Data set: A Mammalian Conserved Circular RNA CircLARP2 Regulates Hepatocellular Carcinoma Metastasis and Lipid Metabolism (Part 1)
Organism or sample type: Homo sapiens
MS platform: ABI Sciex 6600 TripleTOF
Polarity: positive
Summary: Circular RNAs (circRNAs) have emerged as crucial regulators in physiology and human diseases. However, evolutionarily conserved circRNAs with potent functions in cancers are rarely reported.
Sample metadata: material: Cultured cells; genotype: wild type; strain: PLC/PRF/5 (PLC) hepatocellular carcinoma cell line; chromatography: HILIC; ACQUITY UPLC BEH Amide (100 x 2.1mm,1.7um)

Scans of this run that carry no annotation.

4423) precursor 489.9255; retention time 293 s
136.9391 120
138.9427 62
176.8727 51
193.9963 999
195.9978 572
236.9226 33
291.9749 33
293.9640 52

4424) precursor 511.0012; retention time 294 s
136.9424 37
194.0022 215
257.9930 999
291.9652 37
295.9478 426

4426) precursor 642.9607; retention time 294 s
136.9408 57
193.9983 999
234.9218 78
291.9749 462
295.9502 45
332.8941 23
349.0378 452
389.9500 103
389.9721 23
446.9742 22
446.9921 56
447.0128 129

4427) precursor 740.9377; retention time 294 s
136.9359 27
136.9474 27
193.9983 616
234.9218 108
291.0679 27
291.9724 687
332.9018 98
349.0246 673
389.9500 904
447.0069 999
487.9313 68
544.9767 144
545.0259 27

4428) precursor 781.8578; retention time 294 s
136.9441 23
194.0002 100
234.9153 135
291.9724 257
332.8967 241
389.9583 999
430.8391 39
430.8624 64
487.9251 283
528.8335 74
585.9099 198

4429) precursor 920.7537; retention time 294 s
234.9218 51
332.8967 331
430.8683 208
528.8497 999
626.8256 366

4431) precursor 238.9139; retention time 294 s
40.8384 41
40.9615 999
136.9424 41
140.9441 41

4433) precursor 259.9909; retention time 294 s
40.9615 999
179.0735 34

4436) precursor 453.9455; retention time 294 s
136.9391 33
257.9929 999
295.9501 899

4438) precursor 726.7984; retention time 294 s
136.9408 99
138.9377 23
176.8726 77
234.9195 396
236.9160 213
332.8966 999
333.9050 35
334.8892 966
372.8293 93
430.8623 154
432.8685 187
470.7980 23
528.8560 43
530.8517 117

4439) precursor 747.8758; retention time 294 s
257.9907 38
295.9453 207
332.9043 25
355.9790 21
393.9197 508
453.9410 21
491.9124 999
589.8723 283

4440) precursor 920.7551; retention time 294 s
234.9195 66
332.8889 367
430.8798 189
528.8527 999
626.8184 305

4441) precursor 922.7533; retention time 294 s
234.9174 98
236.9182 53
332.8915 435
334.8892 263
430.8652 384
432.8714 185
528.8495 678
529.8420 46
529.8647 36
530.8453 999
626.8184 224
628.8253 550
666.7431 75
666.7686 113

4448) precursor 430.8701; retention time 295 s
136.9391 999
234.9195 38

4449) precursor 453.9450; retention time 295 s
136.9375 64
257.9952 938
295.9501 999

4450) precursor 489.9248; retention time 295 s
136.9440 161
138.9410 85
176.8726 94
194.0002 999
195.0036 29
195.9939 707
234.9195 82
236.9095 38
257.9952 38
291.9724 48
293.9687 38
293.9904 29
295.9501 38

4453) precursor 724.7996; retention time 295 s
136.9391 44
234.9174 330
332.8940 999
430.8681 171
528.8495 61

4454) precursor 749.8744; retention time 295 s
257.9974 33
295.9428 191
297.9503 121
332.8992 64
334.8917 44
393.9281 267
395.9219 420
449.8814 44
491.8906 376
491.9405 53
492.8915 44
493.9060 999
589.8621 54
591.8979 380

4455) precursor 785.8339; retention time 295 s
136.9391 43
176.8745 43
234.9238 65
293.9735 108
293.9832 65
295.9525 214
334.9046 108
389.9498 145
391.9559 162
393.9364 530
489.9167 87
491.9062 999
529.8647 65
589.8791 629

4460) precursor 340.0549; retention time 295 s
40.9570 333
60.0817 333
85.0236 666
136.9375 333
183.0062 999
242.0744 666

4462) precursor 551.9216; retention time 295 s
136.9359 26
234.9196 26
257.9862 580
295.9526 999
393.9226 32

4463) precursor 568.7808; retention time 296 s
176.8727 999
191.9817 22
194.9997 22
257.9885 43
258.9825 22
274.8447 22
274.8983 22
295.9526 65
372.8159 22

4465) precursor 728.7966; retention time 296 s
176.8745 83
178.8780 83
234.9132 172
236.9183 328
332.8993 328
334.8944 999
336.8852 397
372.8213 196
374.8101 82
374.8318 151
432.8803 144
434.8649 116
472.8188 83
532.8547 82

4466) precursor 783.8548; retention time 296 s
176.8745 175
234.9153 175
291.9773 276
293.9616 140
293.9784 183
332.8865 235
334.8893 402
389.9528 999
391.9449 788
429.8771 175
487.9376 210
489.9075 282
489.9262 492
587.9015 250

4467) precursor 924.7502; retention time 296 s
234.9196 181
332.8942 263
334.8893 377
430.8770 181
432.8540 180
434.8531 145
528.8368 425
528.8561 256
530.8390 701
532.8450 999
628.8115 327
628.8397 277
630.8358 419
668.7551 201

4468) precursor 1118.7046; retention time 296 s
332.8865 271
332.9019 145
528.8497 428
528.8658 180
530.8098 223
530.8422 409
626.8221 530
626.8679 369
627.8358 109
628.8185 999
724.8026 145
726.7863 195
824.7860 310
922.7817 181

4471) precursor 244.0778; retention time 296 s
40.9597 999
144.0963 21

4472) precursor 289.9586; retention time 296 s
191.9856 999

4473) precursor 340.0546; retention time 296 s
40.9597 200
100.1143 200
144.0997 400
176.8689 200
182.0569 599
183.0005 999
242.0153 200
242.0656 400
242.0918 200

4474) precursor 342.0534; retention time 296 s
40.9624 999
185.0058 83

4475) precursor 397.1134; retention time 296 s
182.0456 250
183.0024 999
193.9963 250
242.0700 500
242.0831 250
298.9627 500

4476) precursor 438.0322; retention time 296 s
136.9359 69
138.9411 69
176.8764 35
182.0645 69
183.0062 999
241.9738 35
241.9935 69
242.0328 69
242.0765 777
257.9840 173
279.9585 35
295.9502 104

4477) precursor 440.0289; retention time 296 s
40.9597 799
138.9312 200
138.9460 200
183.0062 999
184.9924 400
241.9957 400
242.0831 999
243.9561 400
244.0658 400
257.9817 400
257.9953 400
259.9853 400
295.9453 400
297.9552 400

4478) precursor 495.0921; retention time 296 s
183.0100 799
191.9895 400
193.9846 200
242.0809 999
257.9840 200
258.0020 400
295.9381 200
296.9349 200
296.9567 599
297.9431 400
298.9384 400
298.9530 599

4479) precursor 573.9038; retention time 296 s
176.8764 187
178.8667 94
193.9963 187
195.9920 187
195.9998 187
236.9226 94
279.9609 187
279.9797 281
295.9429 999
377.9424 187
393.9226 94

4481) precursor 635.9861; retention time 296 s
183.0005 178
184.9981 71
234.9153 71
236.9075 71
242.0787 999
244.0834 201
295.9502 107
297.9431 71
340.0496 107
342.0478 71
342.0634 71
377.9643 71
379.9366 71
379.9804 71

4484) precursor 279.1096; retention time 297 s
149.0194 999
149.0383 250

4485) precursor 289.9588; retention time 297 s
86.9115 188
191.9565 63
191.9818 999

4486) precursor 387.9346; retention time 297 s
136.9425 46
191.9799 999

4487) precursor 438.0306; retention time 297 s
136.9326 141
139.9368 35
176.8765 35
183.0082 739
191.9799 106
191.9915 106
234.9133 35
239.9779 35
242.0023 106
242.0745 999
258.0044 498
279.9727 141
295.9431 141

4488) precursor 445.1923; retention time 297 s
73.0432 21
136.9392 21
182.0513 63
183.0082 105
191.9857 999
193.9925 373
242.0592 42
242.0745 63
257.9908 21
341.0247 21

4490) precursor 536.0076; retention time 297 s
136.9359 33
136.9425 33
183.0006 359
234.9240 33
238.9125 50
242.0788 999
257.9976 83
281.0412 33
295.9479 83
340.0497 33
415.0465 33

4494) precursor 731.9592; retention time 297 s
176.8746 101
183.0063 127
234.9219 76
242.0766 999
332.8841 101
340.0523 316
377.9535 76
437.8092 76
438.0150 175
475.9040 76
475.9316 101
573.8704 76
573.8973 127
573.9209 101

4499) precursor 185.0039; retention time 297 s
77.0367 250
86.9063 999
91.0563 500
95.0536 500
107.0424 250
119.0491 250
123.0377 250
136.0707 250

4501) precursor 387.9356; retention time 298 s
136.9409 30
191.9818 999

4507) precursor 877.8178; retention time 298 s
136.9441 74
191.9896 111
234.9111 74
289.9424 74
289.9591 148
332.8892 290
387.9381 730
430.8597 111
430.8889 74
485.9253 744
528.8402 74
583.8949 999
681.8355 111
681.8539 148

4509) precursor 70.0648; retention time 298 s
41.0407 999
43.0562 999
68.0479 500

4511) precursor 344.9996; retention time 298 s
191.9857 999

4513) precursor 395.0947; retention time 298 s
40.9597 138
136.9408 138
183.0044 999
191.9876 550
242.0744 550
257.9840 138
296.9423 413

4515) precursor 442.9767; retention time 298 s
191.9837 999

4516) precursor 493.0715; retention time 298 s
136.9326 142
138.9411 142
176.8709 142
182.9987 830
191.9837 711
192.0013 142
241.9892 284
242.0766 999
257.9976 427
279.9727 284
294.9334 284
295.9454 569
296.9277 284
296.9519 708

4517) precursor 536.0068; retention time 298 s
136.9392 59
183.0120 438
191.9779 40
234.9175 40
239.9844 40
242.0045 40
242.0810 999
257.9931 125
279.9751 40
281.0577 40
295.9503 111
295.9696 59
340.0626 59

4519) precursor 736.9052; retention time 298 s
191.9857 268
234.9175 27
289.9567 304
332.9019 36
345.0066 677
387.9353 372
442.9786 999
485.9253 36
540.9461 125

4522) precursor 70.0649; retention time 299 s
41.0407 160
43.0534 240
68.0467 80
70.0680 999

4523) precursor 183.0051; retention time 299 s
77.0417 77
78.0440 155
84.9122 194
91.0550 251
92.0567 999
96.0494 245
108.0567 116
119.0629 116
120.0524 307
123.0439 116
124.0467 298
124.0592 116
136.0789 155
137.0774 230

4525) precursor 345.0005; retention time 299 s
85.0275 49
191.4001 25
191.9818 999

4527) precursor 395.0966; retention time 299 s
40.9588 103
86.8997 103
136.9441 103
183.0082 572
191.9798 999
191.9876 410
196.9887 103
242.0154 103
242.0832 513
257.9953 205
295.9527 103
296.9326 205
296.9519 308

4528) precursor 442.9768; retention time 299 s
191.9837 999

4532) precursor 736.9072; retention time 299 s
191.9837 395
234.9154 23
289.9567 274
332.8968 29
344.9988 689
387.9326 354
442.9786 999
540.9526 115

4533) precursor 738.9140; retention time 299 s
191.9837 522
193.9944 126
289.9639 401
291.9557 183
332.8891 52
344.9988 388
347.0062 543
387.9381 404
389.9529 265
400.9768 62
442.9875 396
444.9861 999
542.9482 104
542.9842 91

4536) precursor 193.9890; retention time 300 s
40.9606 999
68.0456 37
70.0645 279
112.0218 37

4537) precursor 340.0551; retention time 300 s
136.9326 333
182.0570 333
183.0044 999
183.0177 666
242.0832 666
257.9773 333
258.0089 333
279.9609 333

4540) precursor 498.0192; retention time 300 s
191.9798 999
344.9936 40

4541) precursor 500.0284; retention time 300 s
191.9798 999
193.9768 315
205.9619 20
347.0193 24

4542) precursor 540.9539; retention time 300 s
191.9818 999
289.9543 69
345.0066 172

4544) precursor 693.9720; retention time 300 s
191.9760 626
289.9543 106
345.0014 999
442.9697 173
498.0153 259

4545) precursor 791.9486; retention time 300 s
191.9837 273
289.9591 87
345.0092 803
387.9298 112
442.9816 971
484.0375 28
498.0184 999
540.9722 73
596.0010 243
638.9122 28
693.9609 37
693.9942 37

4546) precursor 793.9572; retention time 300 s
191.9798 308
289.9591 179
345.0040 594
347.0010 441
387.9547 174
400.9683 112
442.9727 999
444.9802 813
498.0372 317
500.0274 969
542.9351 111
595.9804 94
598.0199 295
695.9799 105

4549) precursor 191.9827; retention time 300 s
68.0490 64
69.8506 64
70.0669 999
70.8584 64

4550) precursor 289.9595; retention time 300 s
191.9857 999

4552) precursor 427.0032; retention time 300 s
176.0085 222
191.9837 999

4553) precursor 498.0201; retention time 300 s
191.9818 999

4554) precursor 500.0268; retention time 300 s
191.9837 999
192.9858 21
193.9827 415

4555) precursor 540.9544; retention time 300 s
191.9818 999
289.9591 46
344.9936 163

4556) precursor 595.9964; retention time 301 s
191.9798 999
289.9662 37
345.0040 578
498.0027 31

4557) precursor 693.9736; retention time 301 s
191.9798 574
289.9662 102
345.0040 999
387.9215 27
442.9786 197
498.0372 246

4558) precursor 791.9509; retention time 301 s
176.8709 26
176.8858 26
191.9818 289
289.9519 177
345.0040 999
387.9187 109
442.9786 976
484.0623 74
486.0554 39
498.0247 996
500.0337 39
540.9494 102
596.0079 220
693.9609 52

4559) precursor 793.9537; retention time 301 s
191.9837 388
289.9639 203
344.9936 795
347.0089 677
387.9381 153
389.9334 142
400.9683 141
442.9697 884
444.9742 818
482.9036 141
498.0153 563
500.0180 999
542.9384 141
598.0199 383

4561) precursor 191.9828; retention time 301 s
40.4451 999

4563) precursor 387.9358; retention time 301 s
136.9391 29
191.9797 999

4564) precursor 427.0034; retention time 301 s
176.0084 247
191.9817 999

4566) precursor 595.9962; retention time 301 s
191.9836 999
289.9565 30
344.9986 524
498.0118 40

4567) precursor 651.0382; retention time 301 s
191.9836 855
344.9959 999
498.0118 196

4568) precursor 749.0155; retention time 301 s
191.9875 366
289.9541 42
289.9732 21
343.9344 21
344.9959 999
442.9813 165
498.0181 941
595.9869 21
651.0204 42
651.0491 21

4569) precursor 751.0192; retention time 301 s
191.9778 526
193.9747 98
193.9924 98
289.9661 59
344.9959 793
347.0008 709
400.9568 78
401.0019 59
442.9576 78
444.9473 59
444.9829 98
498.0181 466
500.0208 999
653.0118 59

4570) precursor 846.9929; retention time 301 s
176.8745 27
191.9817 95
289.9589 40
345.0038 380
387.9129 27
387.9406 40
442.9813 400
498.0118 999
540.9360 40
595.9835 294
651.0419 283
693.9346 53
693.9568 40
749.0206 198

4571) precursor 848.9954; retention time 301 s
191.9778 336
344.9959 512
347.0086 379
400.9709 178
442.9695 344
444.9562 202
444.9769 379
498.0087 894
500.0240 999
553.9789 189
597.9989 239
653.0370 346
653.0621 253
751.0141 344

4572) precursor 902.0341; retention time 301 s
191.9797 46
345.0012 208
442.9665 139
498.0212 999
595.9766 128
651.0383 512
749.0052 222
804.0652 198

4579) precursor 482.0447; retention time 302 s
176.0103 169
191.9797 999
329.0135 59

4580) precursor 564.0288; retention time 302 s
176.0065 33
191.9797 999
243.9209 50
257.9884 754
295.9501 478
329.0364 33
344.9881 109
411.0023 50
411.0451 33

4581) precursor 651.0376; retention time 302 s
191.9797 842
343.9266 21
345.0064 999
498.0087 170
